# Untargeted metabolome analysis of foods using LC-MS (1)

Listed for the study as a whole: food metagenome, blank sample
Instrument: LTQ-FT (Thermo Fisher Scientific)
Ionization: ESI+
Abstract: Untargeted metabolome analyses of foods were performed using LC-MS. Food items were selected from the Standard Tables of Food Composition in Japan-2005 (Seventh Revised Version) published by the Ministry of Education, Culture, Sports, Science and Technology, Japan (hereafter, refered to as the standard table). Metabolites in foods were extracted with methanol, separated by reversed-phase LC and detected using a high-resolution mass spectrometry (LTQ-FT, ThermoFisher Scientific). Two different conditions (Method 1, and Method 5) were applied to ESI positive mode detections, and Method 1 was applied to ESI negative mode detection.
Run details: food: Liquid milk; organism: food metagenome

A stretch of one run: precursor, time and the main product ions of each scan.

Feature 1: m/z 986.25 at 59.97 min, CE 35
633.550 ... 97
654.052 ... 94
706.515 ... 121
743.523 ... 165
748.721 ... 229
786.791 ... 122
792.526 ... 276
798.847 ... 248
809.477 ... 217
855.780 ... 402
868.069 ... 469
887.971 ... 121
889.950 ... 190
900.256 ... 382
917.612 ... 96
946.613 ... 546
954.510 ... 127
963.472 ... 328
966.771 ... 631
969.476 ... 1000
971.025 ... 523
973.681 ... 195

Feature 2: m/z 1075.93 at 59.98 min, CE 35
624.672 ... 343
690.502 ... 95
711.371 ... 187
791.878 ... 724
802.139 ... 269
825.375 ... 550
898.357 ... 172
905.973 ... 427
976.787 ... 148
1028.593 ... 136
1037.258 ... 1000
1054.340 ... 827

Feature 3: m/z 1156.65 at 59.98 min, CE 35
516.019 ... 30
701.219 ... 129
709.476 ... 65
809.477 ... 88
959.513 ... 59
1107.580 ... 1000
1134.549 ... 145

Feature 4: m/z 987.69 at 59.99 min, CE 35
562.067 ... 55
576.970 ... 332
724.911 ... 294
731.874 ... 503
748.272 ... 166
749.247 ... 35
785.283 ... 25
786.495 ... 96
825.807 ... 29
835.267 ... 86
839.918 ... 74
888.310 ... 35
921.164 ... 80
922.504 ... 59
934.286 ... 312
942.799 ... 1000
946.801 ... 143
951.230 ... 35
966.403 ... 246
968.912 ... 67
975.110 ... 75

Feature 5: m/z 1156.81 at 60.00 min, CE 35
520.255 ... 226
593.566 ... 217
780.455 ... 1000
883.282 ... 448
988.312 ... 719
1141.064 ... 368

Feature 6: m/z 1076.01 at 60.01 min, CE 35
354.850 ... 571
577.074 ... 846
646.242 ... 128
719.211 ... 479
742.587 ... 582
781.242 ... 228
792.676 ... 1000
798.292 ... 286
843.204 ... 436
857.385 ... 552
958.568 ... 309
1045.410 ... 285

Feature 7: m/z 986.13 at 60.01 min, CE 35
440.889 ... 35
481.184 ... 43
640.685 ... 63
648.649 ... 115
731.851 ... 157
733.530 ... 192
754.072 ... 1000
754.791 ... 154
856.783 ... 104
863.599 ... 78
865.266 ... 174
871.549 ... 215
874.169 ... 64
895.807 ... 382
899.884 ... 60
907.509 ... 111
937.454 ... 429
940.447 ... 33
946.436 ... 416
956.853 ... 320
967.815 ... 102
969.744 ... 859

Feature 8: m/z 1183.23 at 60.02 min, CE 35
668.261 ... 93
754.047 ... 48
755.000 ... 108
893.451 ... 46
900.036 ... 513
1105.550 ... 81
1123.167 ... 337
1124.166 ... 101
1148.907 ... 1000
1151.788 ... 159
1160.628 ... 584

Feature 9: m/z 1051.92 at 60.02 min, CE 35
564.866 ... 251
643.334 ... 300
741.802 ... 323
837.151 ... 102
893.534 ... 324
960.633 ... 251
970.990 ... 1000
971.865 ... 282
985.138 ... 150
991.319 ... 206
1028.121 ... 580

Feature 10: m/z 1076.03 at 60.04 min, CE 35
441.247 ... 347
498.547 ... 590
655.576 ... 264
801.078 ... 132
846.908 ... 109
898.516 ... 466
899.719 ... 304
945.218 ... 180
1009.997 ... 1000
1027.738 ... 302
1055.044 ... 505

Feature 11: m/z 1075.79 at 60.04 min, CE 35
648.363 ... 242
725.879 ... 86
864.344 ... 228
898.654 ... 116
1030.865 ... 62
1053.488 ... 1000
1058.551 ... 35

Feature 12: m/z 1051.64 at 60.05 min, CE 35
789.201 ... 244
808.410 ... 1000
964.746 ... 183
1034.813 ... 184
